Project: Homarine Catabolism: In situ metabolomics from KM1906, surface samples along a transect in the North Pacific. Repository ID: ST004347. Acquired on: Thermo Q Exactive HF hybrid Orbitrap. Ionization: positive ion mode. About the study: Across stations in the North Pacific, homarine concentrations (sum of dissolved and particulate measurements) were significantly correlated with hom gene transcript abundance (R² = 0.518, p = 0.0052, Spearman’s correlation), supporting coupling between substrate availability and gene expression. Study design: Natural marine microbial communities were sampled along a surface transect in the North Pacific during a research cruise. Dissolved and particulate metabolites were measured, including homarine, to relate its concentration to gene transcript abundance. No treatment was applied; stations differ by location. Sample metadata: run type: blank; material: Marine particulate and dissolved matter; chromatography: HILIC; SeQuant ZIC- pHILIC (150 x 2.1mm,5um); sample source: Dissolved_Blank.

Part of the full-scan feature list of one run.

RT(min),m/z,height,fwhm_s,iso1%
14.52,222.912,1.5e4,7,-
14.52,377.909,1.5e4,9,-
14.53,240.956,4.1e4,16,-
14.53,239.923,3.4e4,8,-
14.53,342.900,2.6e4,12,-
14.53,224.979,2.5e4,16,-
14.53,618.804,2.2e4,11,-
14.53,493.900,1.6e4,12,-
14.53,540.827,1.6e4,7,-
14.55,420.877,5.6e4,8,-
14.55,498.855,5.5e4,13,23
14.55,204.913,5.4e4,9,-
14.55,300.928,4.3e4,18,-
14.55,456.883,3.0e4,158,-
14.55,576.833,2.6e4,7,-
14.55,520.837,2.2e4,20,-
14.55,127.087,1.9e4,87,-
14.55,198.944,1.5e4,30,-
14.55,223.945,1.4e4,9,-
14.56,338.885,2.2e4,21,-
14.56,166.916,1.8e4,8,-
14.56,227.257,1.4e4,20,-
14.58,186.953,2.7e4,45,-
14.59,295.973,2.6e4,20,-
14.59,169.086,2.1e4,110,-
14.59,124.041,1.5e4,13,-
14.61,442.859,1.8e4,10,-
14.61,66.035,1.8e4,55,-
14.61,61.048,1.8e4,8,-
14.61,360.867,1.5e4,15,-
14.63,156.991,2.3e4,34,-
14.63,208.934,2.2e4,58,-
14.63,209.154,1.7e4,67,-
14.66,193.002,2.4e4,65,-
14.67,421.874,1.8e4,37,-
14.69,294.972,1.6e4,8,-
14.69,604.821,1.4e4,9,-
14.70,134.118,2.1e4,30,-
14.70,124.041,2.1e4,7,-
14.70,200.968,1.8e4,34,-
14.70,214.984,1.6e4,76,-
14.70,202.180,1.5e4,11,-
14.72,164.971,1.7e4,48,-
14.72,211.169,1.5e4,22,-
14.73,124.041,1.5e4,11,-
14.75,378.862,1.8e4,78,-
14.77,476.891,2.3e4,108,-
14.77,144.081,1.6e4,22,-
14.77,97.051,1.5e4,34,-
14.78,212.165,2.1e4,37,-
14.78,215.164,1.7e4,71,-
14.78,230.248,1.4e4,25,-
14.80,357.098,1.8e4,45,-
14.81,126.091,1.5e4,27,-
14.83,268.893,1.9e4,47,-
14.83,560.814,1.4e4,4,-
14.84,105.043,4.0e4,116,-
14.84,183.160,1.5e4,16,-
14.86,202.144,1.7e4,164,-
14.88,294.972,1.4e4,8,-
14.89,279.903,2.2e4,89,-
14.89,436.342,1.8e4,9,-
14.91,130.061,1.9e4,30,-
14.91,135.067,1.6e4,18,-
14.91,111.044,1.6e4,19,-
14.92,356.279,1.8e4,48,-
14.95,335.978,2.8e4,38,-
14.97,124.041,1.8e4,14,-
14.97,154.086,1.6e4,7,-
14.97,166.050,1.6e4,95,-
14.97,138.091,1.4e4,21,-
15.00,140.143,1.5e4,37,-
15.03,478.865,5.7e4,184,-
15.03,604.821,1.6e4,86,-
15.03,268.249,1.6e4,38,-
15.08,471.936,1.5e4,15,-
15.10,479.863,2.4e4,181,-
15.10,228.105,1.5e4,19,-
15.10,579.866,1.5e4,22,-
15.10,242.907,1.5e4,16,-
15.10,364.867,1.5e4,32,-
15.11,77.039,3.4e4,20,-
15.11,227.261,1.6e4,25,-
15.13,170.118,1.6e4,43,-
15.17,109.076,1.5e4,39,-
15.19,77.039,3.8e4,8,-
15.19,369.135,1.8e4,81,-
15.24,238.034,2.3e4,19,-
15.24,209.153,1.5e4,20,-
15.25,552.871,3.3e4,89,45
15.25,556.842,1.9e4,46,-
15.25,354.051,1.9e4,131,-
15.25,357.973,1.7e4,66,-
15.25,521.876,1.5e4,28,-
15.25,124.041,1.5e4,11,-
15.27,86.097,2.5e4,36,-
15.27,107.061,2.4e4,16,-
15.27,106.065,1.7e4,11,-
15.28,96.056,4.8e4,19,-
15.28,137.057,2.9e4,6,-
15.28,97.051,2.0e4,13,-
15.28,144.081,1.7e4,30,-
15.28,195.122,1.7e4,98,-
15.28,314.147,1.6e4,38,-
15.28,173.081,1.5e4,24,-
15.28,202.180,1.5e4,20,-
15.30,227.259,1.8e4,24,-
15.30,241.003,1.6e4,73,-
15.30,289.248,1.4e4,32,-
15.32,89.108,6.0e4,191,-
15.32,108.045,2.0e4,11,-
15.32,113.046,1.9e4,25,-
15.32,186.149,1.7e4,51,-
15.32,460.854,1.6e4,41,-
15.32,241.059,1.6e4,71,-
15.32,89.060,1.5e4,89,-
15.32,90.055,1.5e4,10,-
15.32,182.027,1.5e4,35,-
15.32,101.079,1.5e4,17,-
15.32,421.873,1.5e4,57,-
15.32,288.290,1.5e4,29,-
15.33,85.051,3.4e4,31,-
15.33,208.127,1.7e4,68,-
15.33,229.199,1.6e4,6,-
15.33,135.067,1.6e4,36,-
15.33,364.867,1.5e4,13,-
15.36,77.039,4.5e4,12,-
15.36,578.868,2.8e4,94,-
15.36,70.041,2.3e4,22,-
15.36,357.098,1.7e4,29,-
15.36,447.347,1.6e4,7,-
15.38,513.946,2.1e4,6,-
15.38,383.876,2.1e4,105,-
15.38,462.147,1.6e4,10,-
15.39,73.065,1.9e4,85,-
15.39,660.816,1.8e4,51,-
15.39,477.869,1.8e4,123,-
15.39,458.913,1.7e4,26,-
15.39,340.348,1.5e4,34,-
15.39,315.920,1.5e4,49,-
15.39,81.070,1.4e4,24,-
15.41,272.143,2.0e4,63,-
15.41,210.196,1.6e4,129,-
15.41,375.938,1.5e4,31,-
15.42,60.058,5.3e4,100,-
15.42,398.913,3.8e4,66,-
15.42,228.105,1.7e4,23,-
15.44,261.121,2.0e4,123,-
15.44,209.154,1.7e4,43,-
15.44,101.108,1.6e4,92,-
15.44,316.188,1.5e4,28,-
15.44,156.077,1.5e4,20,-
15.46,112.087,2.1e4,43,-
15.47,166.064,1.7e4,81,-
15.50,88.113,6.1e4,532,-
15.50,136.076,2.0e4,26,-
15.50,229.199,1.8e4,42,-
15.50,84.045,1.6e4,22,-
15.52,153.077,1.9e4,61,-
15.52,227.263,1.7e4,17,-
15.53,397.915,4.8e4,185,-
15.53,77.039,3.4e4,21,-
15.53,470.938,2.2e4,184,-
15.53,277.098,1.8e4,49,-
15.53,248.186,1.5e4,20,-
15.55,294.952,5.1e4,187,-
15.55,582.839,2.8e4,127,-
15.55,440.906,2.6e4,49,-
15.55,416.862,1.9e4,71,-
15.55,158.117,1.7e4,36,-
15.56,401.887,6.1e4,185,-
15.56,600.849,2.8e4,29,-
15.56,99.067,2.2e4,81,-
15.56,275.928,2.1e4,30,-
15.56,393.958,2.0e4,77,-
15.56,124.040,1.6e4,8,-
15.56,556.843,1.6e4,12,-
15.56,243.207,1.5e4,11,-
15.56,195.138,1.4e4,14,-
15.58,175.054,2.1e4,97,-
15.58,111.044,1.7e4,46,-
15.59,460.854,1.8e4,35,-
15.59,101.079,1.5e4,19,-
15.61,435.951,2.5e4,67,-
15.61,93.070,1.9e4,37,-
15.61,340.268,1.9e4,55,-
15.61,195.088,1.6e4,22,-
15.61,364.866,1.5e4,20,-
15.61,142.086,1.5e4,6,-
15.63,107.967,1.7e4,98,-
15.63,315.920,1.5e4,11,-
15.64,358.201,1.5e4,25,-
15.69,482.836,3.1e4,22,-
15.69,504.861,2.6e4,125,-
15.69,249.185,1.7e4,51,-
15.70,660.816,2.6e4,6,-
15.70,124.041,1.9e4,29,-
15.70,520.356,1.6e4,14,-
15.70,157.122,1.6e4,59,-
15.72,392.960,3.6e4,130,-
15.72,357.973,2.2e4,6,-
15.72,153.127,2.1e4,166,-
15.72,115.050,2.0e4,70,-
15.72,468.942,2.0e4,133,-
15.72,443.898,1.7e4,8,-
15.72,591.923,1.6e4,32,-
15.72,674.856,1.6e4,16,-
15.72,212.165,1.5e4,16,-
15.74,399.891,6.5e4,186,-
15.74,518.901,2.9e4,16,-
15.74,480.859,1.6e4,29,-
15.74,233.123,1.5e4,7,-
15.75,469.938,6.2e4,170,-
15.75,404.859,1.9e4,182,-
15.75,521.876,1.5e4,25,-
15.75,537.166,1.5e4,7,-
15.78,289.248,1.5e4,50,-
15.80,313.983,4.1e4,107,-
15.80,522.872,3.5e4,43,-
15.81,240.884,2.1e4,89,-
15.83,184.889,3.4e4,74,-
15.83,130.061,1.5e4,52,-
15.83,560.814,1.5e4,8,-
15.86,318.939,4.8e4,161,-
15.86,124.041,1.9e4,11,-
15.86,275.928,1.6e4,27,-
15.88,77.039,3.4e4,10,-
15.93,195.088,1.6e4,82,-
15.94,72.045,1.7e4,166,-
15.94,294.973,1.5e4,12,-
15.97,105.070,1.5e4,67,-
15.99,109.076,1.6e4,41,-
16.00,197.154,1.5e4,49,-
16.02,144.081,1.5e4,16,-
16.02,379.904,1.4e4,4,-
16.05,115.087,1.6e4,23,-
16.05,213.278,1.5e4,108,-
16.07,149.117,1.7e4,16,-
16.08,266.915,1.7e4,33,-
16.08,314.147,1.5e4,28,-
16.08,356.280,1.5e4,23,-
16.10,678.826,1.8e4,72,-
16.10,277.098,1.7e4,44,-
16.10,315.920,1.4e4,25,-
16.12,506.853,1.7e4,45,-
16.12,500.813,1.5e4,7,-
16.13,402.885,4.8e4,31,-
16.13,500.890,2.8e4,174,-
16.13,212.212,1.6e4,109,-
16.13,375.938,1.5e4,8,-
16.15,547.916,2.0e4,24,-
16.15,97.051,1.5e4,10,-
16.15,471.936,1.5e4,45,-
16.15,268.250,1.5e4,10,-
16.16,189.113,1.8e4,50,-
16.16,499.894,1.6e4,96,-
16.16,183.138,1.5e4,6,-
16.18,124.041,2.0e4,18,-
16.19,147.080,1.6e4,35,-
16.19,129.957,1.6e4,30,-
16.21,495.935,1.7e4,96,-
16.21,75.094,1.6e4,88,-
16.23,384.403,2.1e4,204,-
16.23,151.097,1.9e4,161,-
16.23,166.064,1.7e4,42,-
16.23,517.904,1.6e4,103,-
16.26,382.877,6.5e4,184,-
16.26,244.933,3.5e4,119,-
16.26,133.097,3.0e4,37,-
16.26,340.348,1.7e4,32,-
16.26,140.107,1.5e4,9,-
16.26,521.876,1.5e4,15,-
16.27,215.164,1.5e4,27,-
16.29,124.041,1.6e4,13,-
16.29,165.067,1.5e4,15,-
16.30,227.201,1.6e4,26,-
16.32,156.102,1.5e4,6,-
16.33,77.039,3.6e4,28,-
16.33,390.964,3.6e4,179,-
16.33,457.880,2.8e4,101,-
16.33,362.929,2.4e4,90,-
16.33,656.845,2.1e4,121,-
16.35,475.893,3.2e4,166,-
16.35,596.878,2.4e4,177,-
16.35,228.105,1.7e4,88,-
16.37,444.895,2.0e4,103,-
16.37,573.912,1.5e4,25,-
16.38,230.175,1.7e4,194,-
16.38,112.095,1.5e4,8,-
16.40,162.907,3.4e4,24,-
16.40,111.117,1.5e4,54,-
16.41,130.061,1.6e4,14,-
16.41,211.169,1.5e4,39,-
16.43,513.946,1.9e4,102,-
16.43,111.044,1.5e4,9,-
16.49,140.107,1.6e4,20,-
16.51,209.154,2.2e4,38,-
16.54,124.041,1.6e4,16,-
16.54,418.896,1.5e4,13,-
16.59,416.373,1.6e4,23,-
16.63,144.081,2.1e4,45,-
16.63,200.201,1.5e4,22,-
16.65,77.039,3.9e4,22,-
16.65,85.051,3.7e4,19,-
16.65,123.055,3.2e4,20,-
16.65,266.955,2.6e4,11,-
16.65,473.897,2.6e4,53,-
16.65,106.065,2.2e4,10,-
16.65,107.061,2.1e4,22,-
16.65,70.041,2.0e4,16,-
16.65,124.041,1.9e4,16,-
16.65,423.869,1.7e4,21,-
16.65,108.056,1.7e4,8,-
16.65,108.045,1.5e4,39,-
16.66,74.061,6.2e4,521,-
16.66,105.070,1.5e4,66,-
16.68,86.097,1.7e4,71,-
16.70,416.861,2.1e4,70,-
16.70,97.051,1.7e4,23,-
16.70,674.856,1.7e4,19,-
16.71,213.077,2.1e4,18,-
16.71,682.797,1.4e4,8,-
16.73,304.899,3.7e4,187,-
16.73,266.915,1.7e4,24,-
16.73,195.122,1.7e4,21,-
16.73,119.086,1.7e4,36,-
16.77,170.154,1.8e4,210,-
16.77,130.065,1.7e4,13,-
16.77,340.348,1.6e4,11,-
16.79,422.869,5.4e4,185,-
16.79,124.040,1.7e4,38,-
16.80,484.870,1.7e4,10,-
16.80,123.081,1.6e4,118,-
16.80,678.827,1.6e4,22,-
16.82,321.914,2.8e4,152,-
16.82,189.113,1.6e4,26,-
16.82,182.027,1.5e4,12,-
16.84,93.045,1.9e4,103,-
16.84,280.900,1.4e4,46,-
16.85,104.107,1.7e4,6,-
16.85,383.876,1.7e4,58,-
16.85,581.842,1.6e4,5,-
16.87,77.039,3.3e4,7,-
16.88,179.064,1.6e4,39,-
16.90,620.781,1.6e4,8,-
16.91,421.873,2.2e4,78,-
16.91,166.086,1.7e4,25,-
16.91,358.201,1.7e4,12,-
16.91,356.279,1.5e4,41,-
16.93,420.332,2.3e4,280,-
16.93,323.910,2.0e4,66,-
16.93,186.149,1.6e4,14,-
16.95,275.928,1.7e4,81,-
16.96,136.076,1.7e4,57,-
16.96,604.821,1.6e4,53,-
16.96,101.108,1.6e4,26,-
16.96,274.894,1.5e4,46,-
16.98,395.920,4.8e4,184,-
16.98,249.185,1.5e4,45,-
16.99,462.147,1.8e4,81,-
17.01,104.107,1.6e4,43,-
17.04,381.880,2.2e4,64,-
17.07,242.955,3.1e4,13,-
17.07,125.107,1.5e4,13,-
17.09,317.942,1.8e4,10,-
17.09,220.972,1.7e4,9,-
17.09,195.138,1.5e4,29,-
17.10,580.859,1.6e4,11,-
17.12,375.938,2.3e4,52,-
17.14,506.852,2.1e4,43,-
17.14,577.871,1.7e4,34,-
17.14,210.196,1.5e4,28,-
17.14,660.817,1.5e4,35,-
17.17,61.048,1.5e4,64,-
17.18,364.867,1.7e4,38,-
17.21,120.972,3.2e4,88,-
17.25,106.065,1.5e4,8,-
17.26,97.051,1.7e4,13,-
17.28,203.956,4.8e4,69,-
17.28,277.098,2.1e4,38,-
17.28,378.862,1.7e4,65,-
17.28,111.044,1.7e4,21,-
17.28,137.057,1.6e4,17,-
17.28,113.046,1.6e4,14,-
17.29,227.263,1.8e4,100,-
17.31,215.164,1.6e4,50,-
17.31,232.114,1.6e4,137,-
17.31,102.055,1.5e4,12,-
17.33,213.077,1.7e4,20,-
17.33,179.064,1.7e4,36,-
17.33,129.957,1.7e4,35,-
17.33,107.061,1.6e4,12,-
17.34,96.958,6.2e4,66,-
17.34,279.903,1.9e4,32,-
17.34,127.087,1.7e4,160,-
17.36,250.051,3.2e4,59,-
17.36,242.907,2.1e4,59,-
17.37,202.933,1.5e4,50,-
17.39,168.946,7.6e4,139,-
17.39,140.959,5.0e4,65,-
